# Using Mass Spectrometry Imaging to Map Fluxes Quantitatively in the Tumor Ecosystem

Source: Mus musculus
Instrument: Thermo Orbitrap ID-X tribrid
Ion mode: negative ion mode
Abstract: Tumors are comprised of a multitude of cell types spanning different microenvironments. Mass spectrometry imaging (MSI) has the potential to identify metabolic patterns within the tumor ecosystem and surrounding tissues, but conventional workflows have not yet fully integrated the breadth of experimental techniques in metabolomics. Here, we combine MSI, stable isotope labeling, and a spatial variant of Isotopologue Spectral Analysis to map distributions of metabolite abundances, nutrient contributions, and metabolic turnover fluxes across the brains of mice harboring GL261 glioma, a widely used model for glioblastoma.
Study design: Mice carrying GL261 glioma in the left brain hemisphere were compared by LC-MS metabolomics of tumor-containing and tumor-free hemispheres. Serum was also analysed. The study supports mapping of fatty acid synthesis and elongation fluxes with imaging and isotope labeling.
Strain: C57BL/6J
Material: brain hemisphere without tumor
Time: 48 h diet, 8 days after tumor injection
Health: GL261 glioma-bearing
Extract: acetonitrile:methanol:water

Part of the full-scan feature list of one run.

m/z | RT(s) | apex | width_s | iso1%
127.015 | 616 | 1.6e3 | 41 | -
86.025 | 616 | 1.5e3 | 28 | -
483.848 | 616 | 1.4e3 | 72 | -
130.087 | 618 | 3.1e3 | 18 | -
74.025 | 618 | 3.0e3 | 10 | -
461.867 | 618 | 2.9e3 | 63 | -
528.890 | 618 | 1.5e3 | 29 | -
342.316 | 618 | 1.4e3 | 14 | -
105.936 | 620 | 6.7e3 | 29 | -
724.826 | 620 | 3.2e3 | 18 | -
116.035 | 620 | 2.5e3 | 86 | -
111.020 | 620 | 2.3e3 | 82 | -
746.813 | 620 | 2.1e3 | 41 | -
92.022 | 622 | 8.0e3 | 29 | -
133.014 | 622 | 7.7e3 | 18 | -
166.054 | 622 | 6.1e3 | 10 | -
87.003 | 622 | 3.0e3 | 14 | -
118.918 | 622 | 2.4e3 | 47 | -
149.047 | 622 | 1.4e3 | 18 | -
83.025 | 624 | 6.6e3 | 26 | -
96.960 | 624 | 5.5e3 | 26 | -
75.962 | 624 | 4.7e3 | 33 | -
74.025 | 624 | 2.9e3 | 20 | -
107.934 | 624 | 2.8e3 | 53 | -
90.028 | 624 | 2.7e3 | 31 | -
77.970 | 624 | 2.0e3 | 18 | -
116.072 | 624 | 2.0e3 | 12 | -
129.056 | 624 | 1.7e3 | 41 | -
392.877 | 626 | 2.3e4 | 228 | -
126.905 | 626 | 1.4e4 | 186 | -
294.890 | 626 | 7.3e3 | 119 | -
724.831 | 626 | 3.9e3 | 43 | -
117.019 | 626 | 2.7e3 | 55 | -
200.953 | 626 | 2.6e3 | 24 | -
179.056 | 626 | 1.9e3 | 10 | -
87.045 | 626 | 1.7e3 | 45 | -
572.812 | 628 | 7.9e3 | 168 | 13
88.988 | 628 | 4.4e3 | 37 | -
560.838 | 628 | 3.5e3 | 53 | -
568.841 | 628 | 1.7e3 | 35 | -
88.040 | 630 | 7.4e3 | 24 | -
157.123 | 630 | 5.5e3 | 27 | -
85.030 | 630 | 4.3e3 | 43 | -
142.051 | 630 | 2.3e3 | 39 | -
171.139 | 630 | 2.0e3 | 41 | -
160.949 | 630 | 1.7e3 | 35 | -
129.019 | 630 | 1.7e3 | 27 | -
109.041 | 630 | 1.6e3 | 49 | -
105.936 | 632 | 8.5e3 | 16 | -
158.950 | 632 | 6.2e3 | 24 | -
238.892 | 632 | 5.4e3 | 12 | -
96.970 | 632 | 4.9e3 | 16 | -
99.020 | 632 | 3.9e3 | 86 | -
121.041 | 632 | 3.1e3 | 29 | -
124.040 | 632 | 2.2e3 | 14 | -
218.921 | 632 | 1.9e3 | 72 | -
655.866 | 632 | 1.8e3 | 76 | -
493.835 | 632 | 1.5e3 | 61 | -
312.901 | 634 | 1.1e4 | 192 | -
99.926 | 634 | 1.0e4 | 10 | -
83.025 | 634 | 6.6e3 | 16 | -
117.929 | 634 | 6.4e3 | 8 | -
212.913 | 634 | 4.5e3 | 250 | -
154.947 | 634 | 4.0e3 | 37 | -
178.051 | 634 | 3.9e3 | 16 | -
272.884 | 634 | 3.8e3 | 14 | -
726.794 | 634 | 3.4e3 | 20 | -
87.003 | 634 | 2.5e3 | 12 | -
666.857 | 634 | 2.4e3 | 98 | -
116.072 | 634 | 2.1e3 | 43 | -
97.041 | 634 | 2.1e3 | 16 | -
94.990 | 636 | 8.7e3 | 18 | -
175.960 | 636 | 7.8e3 | 31 | -
256.906 | 636 | 5.8e3 | 222 | -
134.047 | 636 | 5.2e3 | 27 | -
98.025 | 636 | 5.1e3 | 21 | -
236.920 | 636 | 3.2e3 | 180 | -
594.794 | 636 | 2.9e3 | 67 | -
388.877 | 636 | 2.5e3 | 45 | -
111.009 | 636 | 2.2e3 | 45 | -
584.936 | 636 | 1.7e3 | 41 | -
408.889 | 636 | 1.6e3 | 55 | -
78.967 | 636 | 1.5e3 | 16 | -
88.040 | 638 | 6.7e3 | 12 | -
80.965 | 638 | 3.3e3 | 33 | -
571.830 | 638 | 1.9e3 | 61 | -
113.036 | 638 | 1.6e3 | 53 | -
89.024 | 640 | 1.6e4 | 10 | -
350.914 | 640 | 1.4e4 | 70 | -
234.920 | 640 | 9.7e3 | 108 | -
95.980 | 640 | 8.3e3 | 31 | -
235.923 | 640 | 4.3e3 | 195 | -
125.900 | 640 | 4.0e3 | 49 | -
107.934 | 640 | 3.7e3 | 21 | -
724.830 | 640 | 3.4e3 | 31 | -
472.858 | 640 | 2.5e3 | 63 | -
255.229 | 640 | 1.9e3 | 27 | -
105.044 | 640 | 1.6e3 | 47 | -
93.009 | 641 | 3.0e3 | 25 | -
87.003 | 641 | 2.7e3 | 27 | -
482.845 | 641 | 2.2e3 | 12 | -
252.999 | 641 | 1.3e3 | 14 | -
80.975 | 641 | 1.3e3 | 53 | -
75.962 | 643 | 4.1e3 | 10 | -
121.029 | 643 | 3.7e3 | 82 | -
77.970 | 643 | 2.5e3 | 25 | -
172.958 | 643 | 2.4e3 | 10 | -
372.867 | 643 | 1.9e3 | 78 | -
393.877 | 643 | 1.5e3 | 84 | -
158.950 | 645 | 5.3e3 | 14 | -
144.975 | 645 | 4.5e3 | 84 | -
91.040 | 645 | 4.1e3 | 14 | -
242.978 | 645 | 3.2e3 | 10 | -
390.878 | 645 | 2.3e3 | 71 | -
394.872 | 645 | 1.9e3 | 35 | -
113.024 | 645 | 1.4e3 | 16 | -
678.830 | 645 | 1.4e3 | 47 | -
133.014 | 647 | 8.0e3 | 14 | -
96.960 | 647 | 4.5e3 | 47 | -
96.970 | 647 | 4.3e3 | 12 | -
74.991 | 647 | 2.7e3 | 63 | -
94.001 | 647 | 1.9e3 | 68 | -
117.929 | 649 | 9.9e3 | 10 | -
272.883 | 649 | 9.7e3 | 8 | -
195.906 | 649 | 9.5e3 | 8 | -
173.495 | 649 | 5.4e3 | 55 | -
114.934 | 649 | 5.0e3 | 10 | -
351.311 | 649 | 4.3e3 | 8 | -
192.911 | 649 | 4.1e3 | 10 | -
162.982 | 649 | 2.6e3 | 90 | -
115.040 | 649 | 2.0e3 | 131 | -
134.895 | 649 | 1.7e3 | 12 | -
274.877 | 649 | 1.7e3 | 16 | -
96.985 | 649 | 1.5e3 | 55 | -
474.825 | 649 | 1.3e3 | 20 | -
74.025 | 651 | 2.7e3 | 29 | -
632.779 | 651 | 1.8e3 | 65 | -
93.009 | 653 | 2.3e3 | 12 | -
124.040 | 653 | 2.3e3 | 20 | -
284.268 | 653 | 1.7e3 | 119 | -
105.936 | 655 | 7.3e3 | 39 | -
746.812 | 655 | 2.3e3 | 37 | -
648.820 | 655 | 1.7e3 | 39 | -
109.041 | 655 | 1.3e3 | 12 | -
94.990 | 657 | 7.5e3 | 31 | -
80.965 | 657 | 3.3e3 | 10 | -
107.934 | 657 | 3.1e3 | 12 | -
726.797 | 657 | 2.6e3 | 25 | -
748.777 | 657 | 2.2e3 | 27 | -
278.887 | 657 | 1.8e3 | 49 | -
570.825 | 657 | 1.7e3 | 29 | -
176.961 | 659 | 1.0e4 | 23 | -
482.845 | 659 | 2.2e3 | 10 | -
166.957 | 659 | 1.8e3 | 61 | -
470.854 | 659 | 1.7e3 | 49 | -
550.871 | 659 | 1.4e3 | 43 | -
96.970 | 661 | 4.2e3 | 41 | -
75.962 | 661 | 4.1e3 | 16 | -
130.087 | 661 | 4.0e3 | 31 | -
148.040 | 661 | 3.2e3 | 211 | -
88.988 | 661 | 3.2e3 | 31 | -
90.028 | 661 | 2.6e3 | 12 | -
87.045 | 661 | 1.9e3 | 22 | -
91.030 | 661 | 1.6e3 | 27 | -
87.009 | 663 | 6.0e3 | 27 | -
85.029 | 663 | 3.8e3 | 20 | -
145.098 | 663 | 1.8e3 | 10 | -
94.979 | 665 | 1.9e4 | 10 | -
117.929 | 667 | 6.3e3 | 8 | -
83.025 | 667 | 6.2e3 | 14 | -
195.906 | 667 | 5.7e3 | 8 | -
272.883 | 667 | 5.6e3 | 12 | -
93.019 | 667 | 5.4e3 | 74 | -
102.056 | 667 | 3.3e3 | 73 | -
275.882 | 667 | 3.1e3 | 22 | -
114.934 | 667 | 2.9e3 | 10 | -
87.003 | 667 | 2.0e3 | 16 | -
110.025 | 669 | 1.6e3 | 72 | -
86.975 | 671 | 1.8e4 | 104 | -
176.961 | 671 | 8.8e3 | 53 | -
95.980 | 671 | 8.4e3 | 21 | -
134.047 | 671 | 5.8e3 | 10 | -
157.123 | 671 | 5.4e3 | 37 | -
93.009 | 671 | 2.5e3 | 47 | -
179.056 | 671 | 2.2e3 | 16 | -
149.047 | 671 | 1.9e3 | 33 | -
77.970 | 671 | 1.8e3 | 23 | -
90.971 | 673 | 5.4e3 | 27 | -
75.962 | 673 | 4.9e3 | 14 | -
746.812 | 673 | 2.9e3 | 39 | -
548.867 | 675 | 2.2e4 | 198 | -
175.960 | 675 | 7.4e3 | 41 | -
87.009 | 675 | 5.5e3 | 10 | -
158.950 | 675 | 5.2e3 | 10 | -
178.051 | 675 | 4.6e3 | 96 | -
388.868 | 675 | 2.7e3 | 108 | -
171.103 | 675 | 1.9e3 | 18 | -
114.020 | 675 | 1.8e3 | 39 | -
133.014 | 677 | 8.3e3 | 29 | -
724.830 | 677 | 3.9e3 | 53 | -
135.045 | 677 | 2.9e3 | 131 | -
142.051 | 677 | 2.2e3 | 29 | -
129.056 | 677 | 2.2e3 | 63 | -
610.795 | 677 | 2.0e3 | 18 | -
114.056 | 677 | 1.5e3 | 112 | -
99.926 | 679 | 1.2e4 | 6 | -
116.927 | 679 | 7.2e3 | 16 | -
281.340 | 679 | 7.0e3 | 12 | -
117.929 | 679 | 5.1e3 | 8 | -
351.311 | 679 | 3.9e3 | 16 | -
272.883 | 679 | 3.7e3 | 16 | -
195.906 | 679 | 3.6e3 | 12 | -
130.087 | 681 | 3.7e3 | 21 | -
760.900 | 681 | 2.5e3 | 39 | -
105.044 | 683 | 2.0e3 | 18 | -
632.779 | 683 | 2.0e3 | 55 | -
129.019 | 683 | 1.9e3 | 24 | -
90.971 | 684 | 5.9e3 | 8 | -
173.104 | 684 | 4.6e3 | 10 | -
107.934 | 684 | 3.5e3 | 27 | -
87.003 | 684 | 2.3e3 | 14 | -
131.082 | 684 | 1.7e3 | 10 | -
659.812 | 684 | 1.4e3 | 33 | -
125.024 | 684 | 1.4e3 | 25 | -
96.977 | 686 | 7.0e3 | 198 | -
158.950 | 686 | 5.2e3 | 27 | -
91.040 | 686 | 4.0e3 | 39 | -
179.056 | 686 | 2.0e3 | 10 | -
96.985 | 686 | 1.8e3 | 49 | -
91.030 | 686 | 1.8e3 | 29 | -
105.936 | 688 | 7.7e3 | 18 | -
98.025 | 688 | 6.0e3 | 49 | -
74.025 | 688 | 2.9e3 | 24 | -
78.967 | 688 | 1.3e3 | 41 | -
82.030 | 690 | 2.1e3 | 20 | -
144.975 | 692 | 4.8e3 | 22 | -
75.962 | 692 | 4.6e3 | 16 | -
125.900 | 692 | 4.5e3 | 43 | -
99.020 | 692 | 4.3e3 | 25 | -
92.025 | 692 | 4.3e3 | 53 | -
412.847 | 692 | 1.6e3 | 35 | -
95.025 | 692 | 1.5e3 | 33 | -
87.009 | 694 | 6.1e3 | 35 | -
83.025 | 694 | 5.9e3 | 14 | -
107.934 | 694 | 3.9e3 | 10 | -
102.056 | 694 | 3.4e3 | 35 | -
806.829 | 694 | 1.4e3 | 70 | -
94.990 | 696 | 5.7e3 | 14 | -
173.496 | 696 | 5.2e3 | 22 | -
116.035 | 696 | 3.1e3 | 31 | -
87.003 | 696 | 2.3e3 | 20 | -
99.926 | 696 | 2.1e3 | 12 | -
87.045 | 696 | 1.7e3 | 16 | -
96.009 | 696 | 1.6e3 | 22 | -
648.822 | 696 | 1.3e3 | 14 | -
157.123 | 698 | 5.4e3 | 14 | -
134.047 | 698 | 5.2e3 | 22 | -
80.965 | 698 | 3.1e3 | 53 | -
74.025 | 698 | 2.9e3 | 8 | -
77.970 | 698 | 2.0e3 | 49 | -
564.840 | 698 | 1.7e3 | 61 | -
133.014 | 700 | 8.0e3 | 45 | -
608.883 | 700 | 5.1e3 | 71 | -
154.947 | 700 | 3.0e3 | 18 | -
253.217 | 700 | 2.1e3 | 81 | -
116.072 | 700 | 2.0e3 | 33 | -
410.849 | 700 | 1.8e3 | 63 | -
410.859 | 700 | 1.6e3 | 63 | -
89.024 | 702 | 1.7e4 | 20 | -
350.914 | 702 | 1.1e4 | 20 | -
113.036 | 702 | 2.0e3 | 37 | -
255.229 | 702 | 1.6e3 | 20 | -
98.025 | 704 | 5.8e3 | 47 | -
94.991 | 704 | 5.7e3 | 6 | -
90.971 | 706 | 6.4e3 | 18 | -
172.958 | 706 | 5.5e3 | 67 | -
75.962 | 706 | 5.3e3 | 16 | -
117.929 | 706 | 5.1e3 | 8 | -
92.025 | 706 | 3.9e3 | 8 | -
94.030 | 706 | 1.7e3 | 135 | -
317.860 | 706 | 1.7e3 | 18 | -
550.848 | 706 | 1.7e3 | 20 | -
90.010 | 706 | 1.4e3 | 29 | -
88.040 | 708 | 7.5e3 | 120 | -
236.928 | 708 | 1.6e3 | 188 | -
99.020 | 710 | 4.0e3 | 33 | -
121.029 | 710 | 3.4e3 | 14 | -
87.003 | 710 | 2.6e3 | 39 | -
129.092 | 710 | 1.4e3 | 65 | -
330.911 | 712 | 1.2e4 | 164 | -
570.848 | 712 | 7.9e3 | 174 | -
83.025 | 712 | 6.6e3 | 18 | -
85.030 | 712 | 5.0e3 | 29 | -
91.040 | 712 | 3.9e3 | 33 | -
107.934 | 712 | 3.7e3 | 16 | -
111.020 | 712 | 2.1e3 | 94 | -
394.873 | 712 | 2.0e3 | 71 | -
105.044 | 712 | 1.7e3 | 35 | -
144.975 | 714 | 4.7e3 | 25 | -
724.831 | 714 | 4.4e3 | 27 | -
746.812 | 714 | 3.1e3 | 41 | -
124.040 | 714 | 2.6e3 | 69 | -
235.954 | 714 | 2.0e3 | 45 | -
331.911 | 714 | 1.3e3 | 65 | -
252.934 | 716 | 1.9e4 | 198 | -
414.859 | 716 | 9.1e3 | 214 | -
92.022 | 716 | 8.7e3 | 84 | -
138.935 | 716 | 5.7e3 | 120 | -
157.123 | 716 | 5.3e3 | 18 | -
274.916 | 716 | 3.9e3 | 200 | -
594.794 | 716 | 3.5e3 | 106 | -
130.087 | 716 | 3.5e3 | 41 | -
584.937 | 716 | 2.5e3 | 55 | -
770.759 | 716 | 1.5e3 | 22 | -
313.900 | 716 | 1.3e3 | 49 | -
123.902 | 718 | 1.1e4 | 156 | -
234.918 | 718 | 3.1e3 | 82 | -
200.953 | 718 | 2.8e3 | 12 | -
123.901 | 718 | 1.8e3 | 61 | -
102.020 | 718 | 1.7e3 | 126 | -
176.961 | 720 | 8.0e3 | 24 | -
179.056 | 720 | 2.5e3 | 29 | -
97.041 | 720 | 2.2e3 | 88 | -
94.001 | 720 | 1.5e3 | 18 | -
85.030 | 722 | 4.1e3 | 37 | -
102.056 | 722 | 3.1e3 | 18 | -
91.030 | 722 | 1.6e3 | 27 | -
768.793 | 722 | 1.5e3 | 26 | -
677.848 | 722 | 1.3e3 | 27 | -
134.047 | 724 | 5.2e3 | 33 | -
162.982 | 724 | 2.8e3 | 141 | -
105.936 | 726 | 8.5e3 | 53 | -
350.914 | 726 | 7.5e3 | 16 | -
157.123 | 726 | 4.9e3 | 29 | -
158.950 | 726 | 4.7e3 | 29 | -
121.041 | 726 | 3.8e3 | 124 | -
74.025 | 726 | 3.0e3 | 27 | -
179.056 | 726 | 2.3e3 | 10 | -
111.009 | 726 | 1.7e3 | 63 | -
115.040 | 726 | 1.5e3 | 10 | -
114.936 | 726 | 1.5e3 | 41 | -
128.035 | 728 | 1.4e4 | 214 | 10
75.962 | 728 | 4.5e3 | 14 | -
93.009 | 728 | 2.5e3 | 10 | -
760.901 | 728 | 2.5e3 | 55 | -
97.041 | 728 | 2.3e3 | 116 | -
74.991 | 728 | 2.1e3 | 61 | -
110.025 | 728 | 1.8e3 | 37 | -
131.035 | 728 | 1.8e3 | 145 | -
94.998 | 728 | 1.6e3 | 27 | -
239.140 | 728 | 1.4e3 | 106 | -
94.990 | 730 | 6.6e3 | 37 | -
125.900 | 730 | 4.9e3 | 22 | -
127.897 | 730 | 2.0e3 | 61 | -
91.030 | 730 | 1.4e3 | 43 | -
121.029 | 734 | 3.9e3 | 25 | -
317.860 | 735 | 1.9e3 | 57 | -
125.036 | 735 | 1.5e3 | 22 | -
125.900 | 737 | 4.8e3 | 72 | -
125.899 | 737 | 3.9e3 | 12 | -
74.025 | 739 | 2.9e3 | 26 | -
549.871 | 739 | 1.5e3 | 35 | -
352.893 | 739 | 1.4e3 | 53 | -
83.025 | 741 | 6.7e3 | 35 | -
173.496 | 741 | 5.2e3 | 8 | -
75.962 | 741 | 3.9e3 | 20 | -
99.020 | 741 | 3.6e3 | 14 | -
92.025 | 743 | 4.8e3 | 39 | -
144.975 | 743 | 4.0e3 | 14 | -
178.051 | 743 | 3.9e3 | 18 | -
90.028 | 743 | 2.5e3 | 26 | -
80.965 | 745 | 2.8e3 | 31 | -
116.928 | 747 | 1.5e4 | 8 | -
194.906 | 747 | 9.3e3 | 10 | -
154.947 | 747 | 3.3e3 | 18 | -
176.961 | 749 | 7.9e3 | 14 | -
350.914 | 749 | 7.6e3 | 24 | -
92.022 | 751 | 8.3e3 | 18 | -
105.044 | 751 | 2.1e3 | 30 | -
93.009 | 751 | 1.9e3 | 35 | -
173.494 | 753 | 5.3e3 | 39 | -
96.970 | 753 | 3.3e3 | 83 | -
94.001 | 753 | 2.0e3 | 51 | -
90.971 | 755 | 9.4e3 | 49 | -
95.980 | 755 | 7.7e3 | 24 | -
144.975 | 755 | 5.0e3 | 10 | -
99.020 | 755 | 4.6e3 | 51 | -
130.087 | 755 | 3.3e3 | 22 | -
648.822 | 755 | 1.8e3 | 22 | -
127.015 | 755 | 1.5e3 | 59 | -
112.986 | 757 | 1.5e4 | 110 | -
230.914 | 757 | 4.5e3 | 244 | -
148.040 | 757 | 3.3e3 | 92 | -
74.025 | 757 | 3.1e3 | 16 | -
142.051 | 757 | 2.6e3 | 83 | -
274.882 | 763 | 1.0e4 | 14 | -
176.961 | 763 | 7.6e3 | 20 | -
75.962 | 763 | 4.0e3 | 22 | -
90.028 | 763 | 3.2e3 | 28 | -
117.929 | 763 | 3.0e3 | 20 | -
